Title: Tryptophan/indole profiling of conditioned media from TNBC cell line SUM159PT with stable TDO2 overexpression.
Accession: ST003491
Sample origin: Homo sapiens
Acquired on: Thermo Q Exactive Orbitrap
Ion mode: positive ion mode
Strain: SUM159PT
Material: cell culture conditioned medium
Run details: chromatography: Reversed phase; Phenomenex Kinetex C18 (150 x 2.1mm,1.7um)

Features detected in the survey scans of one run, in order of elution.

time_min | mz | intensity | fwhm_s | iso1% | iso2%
1.92 | 346.009 | 6.3e3 | 2 | - | -
1.93 | 214.180 | 1.5e5 | 2 | 11 | -
1.93 | 423.288 | 1.2e5 | 2 | - | -
1.93 | 214.253 | 5.5e4 | 2 | - | -
1.93 | 236.162 | 2.0e4 | 3 | - | -
1.93 | 259.238 | 1.2e4 | 2 | - | -
1.93 | 191.104 | 9.1e3 | 2 | - | -
1.93 | 240.195 | 8.8e3 | 5 | - | -
1.93 | 311.221 | 8.2e3 | 2 | - | -
1.93 | 173.153 | 8.0e3 | 3 | - | -
1.93 | 770.562 | 6.7e3 | 2 | - | -
1.93 | 787.663 | 6.3e3 | 5 | - | -
1.93 | 731.541 | 6.3e3 | 7 | - | -
1.93 | 770.605 | 5.7e3 | 4 | - | -
1.93 | 838.631 | 4.7e3 | 7 | - | -
1.93 | 99.044 | 4.5e3 | 2 | - | -
1.93 | 343.295 | 4.9e5 | 2 | 22 | -
1.93 | 317.196 | 2.6e4 | 2 | - | -
1.93 | 365.277 | 1.5e4 | 2 | - | -
1.93 | 339.178 | 9.4e3 | 2 | - | -
1.93 | 334.222 | 7.6e3 | 2 | - | -
1.93 | 152.047 | 5.7e3 | 2 | - | -
1.93 | 296.230 | 5.6e3 | 3 | - | -
1.93 | 764.604 | 5.2e3 | 7 | - | -
1.94 | 331.247 | 5.2e4 | 2 | 14 | -
1.94 | 399.237 | 6.0e3 | 2 | - | -
1.94 | 357.059 | 2.7e3 | 4 | - | -
1.95 | 269.258 | 1.4e5 | 2 | 16 | -
1.95 | 302.305 | 1.0e5 | 2 | - | -
1.95 | 322.186 | 3.3e4 | 2 | - | -
1.95 | 277.128 | 3.1e4 | 2 | - | -
1.95 | 299.110 | 3.0e4 | 2 | - | -
1.95 | 329.316 | 2.6e4 | 1 | - | -
1.95 | 313.237 | 1.7e4 | 2 | - | -
1.95 | 353.230 | 1.4e4 | 2 | - | -
1.95 | 318.300 | 7.6e3 | 2 | - | -
1.95 | 407.345 | 4.0e3 | 2 | - | -
1.95 | 701.558 | 3.7e3 | 5 | - | -
1.95 | 794.568 | 3.3e3 | 9 | - | -
1.95 | 718.571 | 2.8e3 | 7 | - | -
1.96 | 225.196 | 2.2e4 | 2 | - | -
1.96 | 81.617 | 1.7e4 | 6 | - | -
1.96 | 87.398 | 1.6e4 | 6 | - | -
1.96 | 268.263 | 1.1e4 | 3 | - | -
1.96 | 181.158 | 1.1e4 | 2 | - | -
1.96 | 217.179 | 6.2e3 | 2 | - | -
1.96 | 313.321 | 6.0e3 | 1 | - | -
1.96 | 354.318 | 2.9e3 | 3 | - | -
1.97 | 149.023 | 7.6e4 | 2 | - | -
1.97 | 136.022 | 7.1e4 | 2 | 7 | -
1.97 | 163.075 | 5.8e4 | 2 | - | -
1.97 | 270.315 | 3.6e4 | 2 | - | -
1.97 | 223.096 | 3.0e4 | 2 | - | -
1.97 | 190.050 | 1.4e4 | 2 | - | -
1.97 | 284.185 | 6.6e3 | 1 | - | -
1.97 | 340.357 | 5.4e3 | 2 | - | -
1.97 | 811.603 | 5.3e3 | 6 | - | -
1.97 | 725.556 | 4.3e3 | 10 | - | -
1.97 | 785.515 | 4.0e3 | 4 | - | -
1.97 | 300.289 | 3.7e3 | 2 | - | -
1.97 | 677.558 | 3.2e3 | 6 | - | -
1.97 | 261.109 | 4.5e4 | 2 | 13 | -
1.97 | 239.127 | 2.8e4 | 2 | - | -
1.97 | 272.222 | 1.1e4 | 4 | - | -
1.97 | 254.211 | 5.2e3 | 1 | - | -
1.97 | 83.085 | 3.0e3 | 3 | - | -
1.98 | 250.177 | 5.4e4 | 3 | - | -
1.98 | 211.169 | 2.4e4 | 3 | - | -
1.98 | 193.159 | 2.3e4 | 3 | - | -
1.98 | 273.253 | 1.6e4 | 3 | - | -
1.98 | 229.180 | 1.6e4 | 3 | - | -
1.98 | 175.148 | 1.5e4 | 3 | - | -
1.98 | 210.185 | 6.6e3 | 4 | - | -
1.98 | 450.321 | 6.3e3 | 2 | - | -
1.98 | 273.090 | 4.6e3 | 3 | - | -
1.98 | 180.138 | 3.8e3 | 5 | - | -
1.98 | 151.148 | 2.9e3 | 2 | - | -
1.99 | 304.299 | 1.8e5 | 2 | 19 | -
1.99 | 272.258 | 6.3e4 | 2 | 15 | -
1.99 | 258.279 | 3.8e4 | 2 | 15 | -
1.99 | 191.164 | 1.5e4 | 2 | - | -
1.99 | 223.064 | 1.0e4 | 2 | - | -
1.99 | 255.159 | 9.5e3 | 2 | - | -
1.99 | 233.110 | 8.7e3 | 2 | - | -
1.99 | 242.284 | 5.9e3 | 3 | - | -
1.99 | 836.614 | 2.6e3 | 4 | - | -
1.99 | 187.126 | 2.6e3 | 5 | - | -
2.00 | 279.093 | 3.4e4 | 2 | - | -
2.00 | 256.299 | 1.3e4 | 3 | - | -
2.00 | 283.238 | 1.3e4 | 3 | - | -
2.00 | 195.174 | 7.1e3 | 4 | - | -
2.00 | 109.065 | 3.1e3 | 2 | - | -
2.00 | 839.633 | 2.3e3 | 4 | - | -
2.01 | 182.154 | 6.9e4 | 2 | 14 | -
2.01 | 331.248 | 1.9e4 | 2 | - | -
2.01 | 295.226 | 9.4e3 | 3 | - | -
2.01 | 203.200 | 7.3e3 | 3 | - | -
2.01 | 177.164 | 6.0e3 | 3 | - | -
2.01 | 255.206 | 5.1e3 | 3 | - | -
2.01 | 213.185 | 3.3e3 | 3 | - | -
